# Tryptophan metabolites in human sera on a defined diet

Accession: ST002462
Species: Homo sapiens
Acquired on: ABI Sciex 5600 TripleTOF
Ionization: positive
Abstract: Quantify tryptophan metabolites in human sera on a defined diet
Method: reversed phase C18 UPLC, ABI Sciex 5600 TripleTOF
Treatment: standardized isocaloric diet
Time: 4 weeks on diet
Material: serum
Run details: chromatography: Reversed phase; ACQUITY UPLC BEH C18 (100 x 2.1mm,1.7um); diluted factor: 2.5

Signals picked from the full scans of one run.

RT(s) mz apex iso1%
646 261.137 5.6e2 -
646 291.154 3.5e2 -
649 153.104 3.6e2 -
649 326.137 3.0e2 -
649 143.118 2.2e2 -
649 395.249 1.5e2 -
649 370.399 1.3e2 -
649 381.322 1.2e2 -
651 325.236 2.6e2 -
653 342.234 5.8e2 -
653 179.123 1.1e2 -
653 270.308 9.4e1 -
656 287.231 5.3e2 -
656 308.253 3.4e2 -
656 251.208 2.4e2 -
656 360.253 1.9e2 -
656 195.120 1.3e2 -
656 199.114 1.2e2 -
658 329.232 4.5e2 30
658 367.337 4.4e2 -
658 323.218 2.2e2 -
658 253.168 2.0e2 -
658 367.251 1.9e2 -
658 327.249 9.6e1 -
658 207.195 6.4e1 -
660 237.134 3.3e2 -
660 299.171 2.7e2 -
660 366.267 2.6e2 -
660 305.194 2.5e2 -
660 404.287 2.0e2 -
660 221.138 2.0e2 -
660 266.200 1.8e2 -
660 213.132 1.7e2 -
660 255.187 1.7e2 -
660 293.206 1.7e2 -
660 336.164 1.6e2 -
660 292.258 1.4e2 -
660 339.303 1.3e2 -
660 323.179 1.2e2 -
660 157.099 1.2e2 -
